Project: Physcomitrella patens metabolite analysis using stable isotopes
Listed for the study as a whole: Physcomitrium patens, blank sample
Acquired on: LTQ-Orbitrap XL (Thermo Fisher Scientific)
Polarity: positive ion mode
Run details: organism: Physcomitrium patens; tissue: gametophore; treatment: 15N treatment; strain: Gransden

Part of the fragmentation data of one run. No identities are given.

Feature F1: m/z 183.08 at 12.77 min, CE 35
[[138.08, 175] [166.10, 1000]]

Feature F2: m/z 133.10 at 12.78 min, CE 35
[[86.23, 37] [87.11, 1000]]

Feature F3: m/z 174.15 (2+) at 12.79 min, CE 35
[[144.06, 134] [165.13, 1000] [257.20, 95] [275.23, 126]]

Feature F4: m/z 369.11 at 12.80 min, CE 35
[[159.08, 35] [177.16, 48] [203.06, 111] [207.14, 218] [221.06, 310] [238.98, 1000] [251.03, 153] [307.16, 169] [351.10, 139]]

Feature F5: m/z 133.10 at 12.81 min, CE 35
[[87.05, 1000]]

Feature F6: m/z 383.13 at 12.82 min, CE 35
[[117.07, 55] [135.05, 1000] [157.10, 101] [177.06, 219] [203.16, 829] [221.15, 116] [225.16, 42] [263.17, 40] [279.20, 39] [297.17, 138] [307.13, 96] [321.18, 56] [325.20, 73] [329.21, 94] [337.18, 35] [347.14, 581] [365.12, 909]]

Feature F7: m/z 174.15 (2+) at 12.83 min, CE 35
[[144.05, 142] [165.09, 1000] [165.71, 70] [257.24, 110] [274.41, 41] [275.26, 121]]

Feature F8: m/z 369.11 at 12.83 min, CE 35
[[177.11, 56] [203.15, 114] [207.07, 230] [221.03, 301] [239.08, 1000] [251.08, 154] [307.20, 158] [351.12, 137]]

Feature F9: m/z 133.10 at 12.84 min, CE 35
[[87.08, 1000]]

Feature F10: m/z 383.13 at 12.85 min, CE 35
[[117.15, 41] [135.09, 1000] [157.17, 64] [177.14, 221] [203.11, 861] [221.03, 110] [225.20, 43] [263.14, 52] [297.12, 186] [307.18, 110] [321.16, 33] [325.22, 83] [329.16, 117] [337.07, 42] [347.16, 554] [365.14, 920]]

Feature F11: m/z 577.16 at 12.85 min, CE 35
[[349.28, 33] [397.19, 128] [447.14, 55] [461.36, 35] [479.01, 1000] [510.80, 32] [533.19, 68] [558.14, 63] [559.17, 172] [567.88, 37]]

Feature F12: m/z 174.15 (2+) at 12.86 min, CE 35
[[144.07, 120] [165.11, 1000] [257.22, 77] [275.26, 126]]

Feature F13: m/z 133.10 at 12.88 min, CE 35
[[86.26, 48] [87.06, 1000]]

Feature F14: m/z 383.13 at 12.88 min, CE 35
[[116.99, 32] [135.05, 490] [157.18, 43] [177.10, 126] [203.09, 1000] [221.06, 144] [253.10, 31] [263.19, 41] [297.16, 101] [307.09, 59] [325.19, 38] [329.13, 50] [347.15, 284] [365.11, 525]]

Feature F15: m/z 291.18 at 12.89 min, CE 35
[[115.07, 1000] [273.10, 48]]

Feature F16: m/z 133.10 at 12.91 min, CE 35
[[86.25, 57] [87.10, 1000]]

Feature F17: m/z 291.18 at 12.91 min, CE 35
[[115.09, 1000] [273.19, 35]]

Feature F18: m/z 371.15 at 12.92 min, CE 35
[[123.00, 112] [208.24, 95] [209.07, 1000] [241.09, 31] [353.12, 93]]

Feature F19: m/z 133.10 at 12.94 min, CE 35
[[86.23, 41] [87.08, 1000]]

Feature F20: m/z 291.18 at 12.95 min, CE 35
[[115.07, 1000] [273.12, 38]]

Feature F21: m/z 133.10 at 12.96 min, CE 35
[[87.15, 232] [88.06, 1000]]

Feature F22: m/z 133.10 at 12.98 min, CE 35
[[86.27, 58] [87.04, 1000] [88.12, 39]]

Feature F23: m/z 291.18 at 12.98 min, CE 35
[[115.06, 1000]]

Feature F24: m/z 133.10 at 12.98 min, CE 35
[[87.14, 247] [88.05, 1000]]

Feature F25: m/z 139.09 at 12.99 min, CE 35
[[121.23, 1000]]

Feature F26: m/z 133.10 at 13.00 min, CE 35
[[87.01, 1000] [88.15, 35]]

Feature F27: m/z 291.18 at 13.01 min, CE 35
[[115.10, 1000] [273.18, 32]]

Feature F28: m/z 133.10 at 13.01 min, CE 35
[[87.07, 211] [88.07, 1000]]

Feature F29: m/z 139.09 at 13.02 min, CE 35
[[121.18, 1000]]

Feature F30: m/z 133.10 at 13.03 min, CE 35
[[87.00, 1000] [88.11, 39]]
